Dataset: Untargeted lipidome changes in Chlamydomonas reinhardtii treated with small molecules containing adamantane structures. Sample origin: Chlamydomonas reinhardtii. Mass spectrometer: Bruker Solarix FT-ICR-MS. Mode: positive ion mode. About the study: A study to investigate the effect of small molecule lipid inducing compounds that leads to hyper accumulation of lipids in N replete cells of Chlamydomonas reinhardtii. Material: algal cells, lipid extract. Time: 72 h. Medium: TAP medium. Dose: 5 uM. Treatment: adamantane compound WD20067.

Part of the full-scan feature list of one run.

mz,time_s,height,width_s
646.115,824,2.3e6,5
1940.646,826,4.5e6,7
1936.454,827,5.8e6,7
1936.442,838,5.8e6,47
646.512,840,2.2e6,7
646.462,845,2.9e6,6
1944.813,848,2.8e6,11
1936.410,850,6.0e6,11
1940.600,850,4.7e6,11
1928.080,850,4.2e6,11
1923.943,850,3.0e6,12
1940.629,857,4.7e6,37
646.391,859,2.7e6,5
645.925,859,2.0e6,4
646.985,864,2.1e6,3
646.468,865,2.6e6,6
646.004,865,2.1e6,6
1923.975,866,2.9e6,48
1932.288,868,5.2e6,9
1940.654,868,4.7e6,9
1928.132,868,4.2e6,9
1944.865,868,2.8e6,9
1928.109,869,4.6e6,51
1944.836,875,2.9e6,4
645.981,883,2.0e6,7
1940.648,885,4.7e6,7
1944.860,885,2.8e6,7
646.422,887,2.7e6,4
1940.631,889,4.5e6,3
646.947,891,2.1e6,6
646.014,891,2.1e6,5
1936.471,892,5.6e6,3
1944.874,892,2.7e6,3
646.905,892,2.2e6,5
647.057,893,2.2e6,6
646.991,894,2.2e6,3
646.493,897,2.8e6,4
646.960,897,2.3e6,4
646.028,897,2.2e6,4
1923.984,901,2.9e6,14
646.483,902,2.6e6,7
1936.457,910,6.0e6,19
646.472,910,2.8e6,5
1932.301,911,5.3e6,7
1928.141,911,4.1e6,6
1944.874,911,2.7e6,6
1940.654,918,4.6e6,6
646.356,922,2.3e6,8
1928.139,925,4.2e6,11
1936.498,930,6.0e6,68
1940.685,930,4.6e6,40
1924.022,930,3.1e6,45
1940.660,936,4.5e6,5
1928.136,936,4.2e6,5
1923.997,938,2.9e6,5
1944.897,941,3.0e6,45
646.642,944,2.8e6,4
646.539,948,2.9e6,5
1928.167,952,4.2e6,52
647.106,953,2.3e6,6
646.641,954,2.7e6,6
646.174,954,2.1e6,6
646.710,956,2.5e6,6
647.177,956,2.1e6,4
1944.875,960,2.9e6,4
646.662,964,2.8e6,11
647.129,965,2.3e6,7
646.517,969,2.6e6,6
646.051,969,2.1e6,5
1928.197,978,4.1e6,5
1940.699,978,4.6e6,25
646.759,984,2.7e6,4
646.708,984,2.5e6,8
647.176,984,2.0e6,8
1186.428,986,4.6e6,12
1185.480,987,4.9e6,9
296.619,987,3.9e6,15
1185.330,987,2.5e6,11
593.260,988,8.4e6,16
593.223,988,7.2e6,16
593.197,988,6.7e6,16
1185.425,988,5.7e6,11
1185.226,988,3.0e6,12
593.245,989,7.9e6,17
1186.485,989,3.4e6,9
594.264,990,3.3e6,14
646.761,994,2.2e6,5
1924.037,1006,2.9e6,27
1944.865,1009,2.9e6,5
646.771,1010,2.6e6,9
646.304,1010,2.2e6,6
647.238,1010,2.2e6,5
1940.653,1014,4.7e6,11
646.748,1014,2.8e6,8
1936.460,1016,5.9e6,11
1923.995,1017,2.9e6,11
646.825,1021,2.3e6,11
1940.695,1022,4.7e6,56
1944.909,1022,3.1e6,76
1924.023,1027,3.0e6,24
646.155,1030,2.2e6,3
646.623,1030,2.6e6,4
1928.170,1034,4.3e6,59
646.619,1034,2.6e6,5
646.593,1035,2.2e6,7
646.676,1038,2.5e6,5
646.600,1041,2.9e6,3
646.137,1041,2.1e6,7
1940.728,1042,4.6e6,13
646.576,1044,2.8e6,7
1936.533,1044,5.9e6,15
1924.062,1048,2.9e6,13
646.067,1048,2.0e6,6
646.591,1049,2.3e6,6
1932.357,1050,5.3e6,15
1940.712,1055,4.7e6,11
1944.922,1059,2.8e6,11
1928.182,1059,4.4e6,11
1936.515,1060,5.9e6,11
1924.045,1060,2.8e6,11
1932.369,1063,5.4e6,11
1928.211,1063,4.2e6,11
1924.072,1064,2.9e6,11
1944.952,1067,2.9e6,11
1924.039,1069,2.8e6,4
1936.546,1071,5.7e6,11
1932.332,1073,5.4e6,9
1924.039,1073,3.0e6,5
1944.927,1075,2.8e6,5
1936.516,1077,5.9e6,5
1928.182,1077,4.3e6,5
583.381,1077,2.0e6,55
567.390,1079,2.1e6,29
646.715,1083,2.1e6,7
601.392,1085,9.1e6,26
1932.359,1085,5.4e6,20
602.374,1085,3.7e6,27
1924.061,1085,2.8e6,20
646.301,1085,2.3e6,4
601.410,1085,8.1e6,27
601.344,1086,6.8e6,27
601.371,1087,7.9e6,27
300.693,1087,3.9e6,26
1936.532,1088,5.8e6,20
1944.937,1088,2.8e6,19
646.223,1088,2.8e6,4
646.319,1093,2.6e6,5
1932.334,1097,5.4e6,16
646.280,1097,2.4e6,9
1944.917,1104,2.9e6,15
646.196,1110,2.3e6,9
1928.209,1112,4.2e6,51
646.133,1113,2.3e6,4
1932.367,1115,5.5e6,51
1944.945,1124,2.9e6,50
646.108,1128,2.9e6,7
646.574,1128,2.1e6,5
645.643,1128,2.1e6,5
646.122,1129,2.7e6,4
1936.541,1131,5.9e6,51
646.074,1135,2.2e6,7
1924.071,1138,3.0e6,51
1940.719,1149,4.5e6,4
646.120,1149,2.5e6,5
646.068,1155,2.8e6,6
601.344,1162,2.2e6,27
776.477,1163,7.0e6,13
776.446,1163,3.8e6,15
601.392,1163,3.0e6,27
601.410,1163,3.0e6,26
601.371,1163,2.7e6,29
388.233,1163,2.2e6,14
1936.500,1163,5.8e6,11
776.395,1163,3.9e6,15
777.505,1163,3.0e6,11
1924.032,1164,2.9e6,11
734.410,1166,6.4e6,13
734.382,1167,5.9e6,13
734.338,1167,4.4e6,13
367.201,1167,2.5e6,12
734.437,1168,4.4e6,7
735.415,1168,3.4e6,14
1924.010,1171,2.9e6,18
1928.148,1173,4.3e6,15
646.148,1175,2.8e6,8
1940.673,1177,4.7e6,18
1932.305,1180,5.4e6,18
1944.883,1180,2.8e6,15
1940.699,1184,4.5e6,7
1944.908,1184,2.7e6,7
1928.174,1185,4.2e6,9
1932.331,1186,5.1e6,7
1924.012,1190,2.8e6,3
1944.885,1191,2.8e6,3
1924.016,1197,2.9e6,18
1940.677,1198,4.5e6,18
1928.155,1206,4.2e6,23
1936.484,1207,5.8e6,18
628.421,1208,2.7e6,27
1932.310,1209,5.3e6,18
646.792,1209,2.3e6,2
779.495,1210,2.3e6,13
778.518,1211,4.4e6,7
628.442,1211,3.0e6,22
778.463,1211,2.4e6,14
778.409,1212,2.7e6,13
778.493,1213,3.6e6,3
551.411,1216,3.3e6,19
551.397,1216,5.1e6,19
551.356,1216,3.1e6,19
1940.673,1217,4.6e6,9
569.406,1218,2.0e6,20
646.642,1222,2.3e6,3
1924.003,1228,3.0e6,21
1932.297,1229,5.3e6,21
1944.875,1236,2.9e6,21
760.474,1238,5.9e6,9
760.449,1239,6.5e6,11
760.421,1239,5.5e6,11
760.369,1239,4.2e6,11
462.263,1241,2.4e6,10
462.238,1242,6.6e6,11
1932.321,1242,5.1e6,8
1940.688,1242,4.6e6,8
929.483,1242,2.1e6,12
1936.495,1243,5.7e6,8
1924.021,1243,2.9e6,19
782.534,1243,2.4e6,7
1944.899,1244,3.0e6,8
796.521,1246,2.4e6,13
784.546,1246,6.7e6,5
678.459,1248,2.8e6,7
785.559,1250,2.2e6,8
780.527,1251,2.7e6,6
678.390,1251,2.4e6,13
678.435,1252,3.8e6,12
1923.981,1252,2.9e6,7
1936.435,1254,6.0e6,7
1940.635,1254,4.6e6,6
830.525,1254,5.3e6,5
678.475,1254,3.8e6,9
784.563,1254,2.9e6,8
381.264,1254,2.8e6,5
767.338,1255,4.6e6,18
381.220,1255,2.4e6,5
767.448,1256,8.1e6,20
767.403,1256,6.6e6,5
763.330,1256,3.8e6,5
783.535,1256,2.2e6,5
765.458,1256,4.1e6,5
583.394,1256,3.7e6,8
768.431,1257,3.3e6,10
784.552,1257,2.3e6,4
646.612,1257,2.3e6,6
762.331,1258,1.0e7,5
762.302,1258,1.0e7,5
254.181,1258,3.6e6,5
463.273,1258,3.1e6,5
736.478,1258,2.6e6,7
790.504,1258,2.5e6,7
1944.883,1258,3.0e6,22
1940.674,1259,4.6e6,22
1511.431,1259,3.4e6,14
1512.437,1259,3.3e6,13
1514.786,1259,2.1e6,5
190.622,1260,5.2e6,7
1835.005,1260,3.2e6,6
1924.016,1260,3.0e6,10
583.359,1260,2.8e6,19
646.549,1260,2.1e6,7
762.275,1260,6.7e6,6
254.192,1260,4.4e6,6
463.326,1260,2.9e6,7
463.318,1260,2.1e6,7
1670.433,1261,8.6e6,8
463.284,1261,6.6e6,7
803.395,1261,5.9e6,25
1480.899,1261,3.1e6,9
308.842,1261,2.5e6,7
308.857,1261,2.4e6,7
463.264,1262,1.0e7,7
753.962,1262,9.0e6,6
1506.093,1262,3.0e6,6
308.850,1262,2.7e6,7
415.280,1262,2.5e6,23
2415.317,1262,2.3e6,9
926.321,1263,9.5e6,8
401.736,1263,4.2e6,23
804.546,1263,3.7e6,11
835.381,1263,3.6e6,9
2334.361,1263,3.3e6,6
152.504,1263,3.2e6,9
1962.657,1263,3.2e6,5
754.556,1263,2.8e6,5
835.445,1263,2.7e6,6
382.257,1263,2.5e6,10
502.374,1263,2.5e6,6
463.225,1263,2.0e6,6
1509.085,1264,8.9e6,4
254.493,1264,8.2e6,21
254.506,1264,7.2e6,13
1936.481,1264,5.8e6,22
381.311,1264,4.0e6,15
1670.192,1264,2.9e6,5
401.751,1264,2.6e6,21
805.461,1264,2.3e6,14
415.252,1264,1.1e7,21
804.501,1264,1.0e7,20
152.505,1264,6.5e6,6
2334.853,1264,3.9e6,7
152.500,1264,2.3e6,11
754.484,1265,9.2e6,17
583.410,1265,8.5e6,23
928.528,1265,4.3e6,3
755.508,1265,3.4e6,14
804.456,1266,7.8e6,21
190.623,1266,7.7e6,12
190.644,1266,6.1e6,3
762.201,1266,5.3e6,14
762.142,1266,4.1e6,11
762.803,1266,2.5e6,12
762.834,1266,2.3e6,11
190.618,1266,2.2e6,9
762.040,1266,2.1e6,13
152.508,1266,6.2e6,5
254.199,1266,5.4e6,6
152.516,1266,2.3e6,12
152.510,1268,5.2e6,4
152.514,1268,4.9e6,3
254.515,1268,3.3e6,7
803.418,1268,2.8e6,11
254.155,1268,1.2e7,6
152.506,1268,9.2e6,4
152.502,1268,2.5e6,11
765.606,1268,2.0e6,9
830.356,1269,1.1e7,13
754.508,1269,8.2e6,14
803.335,1269,4.3e6,15
762.127,1269,2.3e6,13
766.450,1269,2.2e6,19
502.303,1270,9.9e6,13
2255.162,1270,5.9e6,9
1928.131,1270,4.3e6,14
583.389,1270,4.0e6,18
762.774,1270,2.8e6,12
190.646,1270,9.9e6,6
1936.460,1270,5.9e6,14
753.509,1270,5.7e6,10
502.386,1270,5.4e6,11
754.878,1270,5.4e6,15
152.511,1270,4.8e6,9
502.325,1270,4.8e6,16
1940.652,1270,4.6e6,14
2250.823,1270,3.3e6,8
761.458,1270,2.8e6,11
152.517,1270,2.5e6,5
190.888,1270,2.4e6,12
381.785,1271,8.8e6,19
830.446,1271,7.7e6,12
254.512,1271,6.8e6,15
502.356,1271,3.8e6,13
502.637,1272,9.6e6,12
376.984,1272,3.6e6,12
376.734,1272,3.4e6,13
1505.731,1272,2.9e6,10
1125.689,1272,2.5e6,12
753.640,1272,2.3e6,11
763.706,1272,2.2e6,9
1508.144,1272,9.9e6,7
764.409,1272,9.0e6,12
254.487,1272,7.5e6,14
376.722,1272,6.6e6,12
376.972,1272,6.1e6,12
502.282,1272,4.9e6,14
754.315,1272,4.2e6,13
2250.339,1272,3.5e6,17
502.971,1272,3.2e6,13
376.741,1272,3.2e6,9
376.991,1272,2.9e6,8
1126.689,1272,2.8e6,11
1510.226,1272,2.2e6,13
415.234,1272,2.2e6,15
2250.649,1272,2.0e6,13
190.894,1272,2.0e6,11
190.646,1273,1.0e7,3
753.543,1273,9.8e6,7
754.034,1273,8.7e6,5
502.256,1273,8.4e6,12
152.514,1273,6.1e6,7
831.357,1273,5.4e6,10
502.682,1273,2.5e6,8
376.707,1273,2.5e6,11
301.373,1273,2.1e6,12
152.509,1274,6.1e6,9
1511.657,1274,3.7e6,8
831.448,1274,3.4e6,12
927.526,1274,2.2e6,4
502.719,1274,2.1e6,8
832.538,1274,6.3e6,19
763.283,1274,4.8e6,3
